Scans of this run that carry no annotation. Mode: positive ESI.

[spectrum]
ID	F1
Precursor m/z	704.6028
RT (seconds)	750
Product m/z	relative abundance
281.2458	23
282.2450	4
365.1345	100
366.1416	16
421.2683	5
639.4908	39
640.5009	15
701.5227	9
702.5381	9
704.5995	4

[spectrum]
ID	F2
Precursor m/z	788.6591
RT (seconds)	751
Product m/z	relative abundance
83.0977	15
113.1272	10
117.0902	9
124.0863	10
125.0953	10
133.0864	11
161.0576	11
184.0753	16
262.2503	10
307.2603	100
308.2670	17
311.2945	12
347.2171	10
351.2824	15
389.2433	11
445.2279	14
473.2830	9
653.5043	9
785.5850	25
785.6494	16
786.6127	23
788.6641	25

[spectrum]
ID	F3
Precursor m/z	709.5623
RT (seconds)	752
Product m/z	relative abundance
361.2379	4
365.1344	100
366.1404	18
367.1418	6
401.2313	4
639.4961	85
640.4971	37
641.5090	8
642.5054	5
707.5617	9

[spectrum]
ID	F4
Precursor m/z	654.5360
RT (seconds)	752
Product m/z	relative abundance
317.1723	6
337.1033	100
338.1087	54
339.1106	4
587.4594	6
651.5459	10
652.5495	8
654.5313	25

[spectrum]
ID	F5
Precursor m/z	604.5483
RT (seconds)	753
Product m/z	relative abundance
143.1097	6
146.8703	6
175.1480	6
177.1285	7
189.0215	7
194.0855	6
195.1225	6
211.1597	7
233.1145	5
255.2310	100
256.2411	12
261.1089	10
269.2491	6
283.2625	30
284.2604	12
285.2717	5
304.2358	6
319.2259	9
323.1884	6
337.0979	8
365.1320	47
367.1342	6

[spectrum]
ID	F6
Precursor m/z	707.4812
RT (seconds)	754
Product m/z	relative abundance
279.1548	5
365.1349	100
366.1363	29
639.4932	95
640.4971	28
641.5095	13
705.5607	14

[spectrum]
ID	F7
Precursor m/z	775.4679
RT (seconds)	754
Product m/z	relative abundance
85.0367	4
85.1043	7
111.0906	6
133.1061	5
165.0899	6
171.0997	4
197.0840	4
211.0978	4
340.2817	4
368.3523	4
381.2118	4
381.3660	5
462.2862	5
468.8090	4
639.4952	100
640.4956	35
641.4880	7
706.6293	9
772.5757	9
772.6100	7
773.5676	8

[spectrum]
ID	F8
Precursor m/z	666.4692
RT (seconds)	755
Product m/z	relative abundance
117.0911	61
157.1210	37
233.1723	38
365.1359	34
389.2555	37
408.2582	26
447.2949	52
505.3372	61
507.3431	22
523.4644	27
551.3263	50
552.3298	32
563.3707	23
607.3858	95
608.3927	57
621.4379	30
622.4152	26
663.4479	71
663.5507	100
664.4484	44
664.5278	32
664.5572	39

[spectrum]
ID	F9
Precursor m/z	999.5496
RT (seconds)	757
Product m/z	relative abundance
337.1033	100
338.1072	19
685.4351	12
686.4332	4

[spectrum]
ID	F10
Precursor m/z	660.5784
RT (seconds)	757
Product m/z	relative abundance
175.1313	6
185.1510	10
219.2107	7
281.2473	57
282.2487	7
309.2778	22
310.2799	8
317.1741	16
318.1707	7
439.1974	19
440.2092	9
447.2917	7
495.2635	100
496.2745	21
505.3302	7
551.3266	47
552.3309	11
607.3853	19
608.3965	7
621.4064	6
657.5009	10
658.5158	6

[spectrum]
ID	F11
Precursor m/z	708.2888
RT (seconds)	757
Product m/z	relative abundance
365.1346	100
366.1396	15
495.2661	22
496.2728	11
551.3285	27
552.3259	7
607.3913	37
608.3972	11
609.3923	6
639.4952	26
640.4973	15
663.4521	33
664.4576	13
705.5600	17
706.5675	5

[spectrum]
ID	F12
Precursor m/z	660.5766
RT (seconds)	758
Product m/z	relative abundance
99.0811	4
175.1319	6
281.2458	59
282.2506	10
291.2127	6
309.2775	26
310.2801	7
317.1707	9
389.2477	6
439.2022	32
495.2646	100
496.2693	11
551.3264	50
552.3229	15
607.3906	59
608.3928	8
621.4176	6
657.5106	5

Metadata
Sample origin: Homo sapiens
MS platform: maXis
Study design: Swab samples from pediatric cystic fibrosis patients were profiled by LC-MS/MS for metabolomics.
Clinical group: pediatric cystic fibrosis
Method: maXis LC-MS/MS
Title: Pediatric CF samples
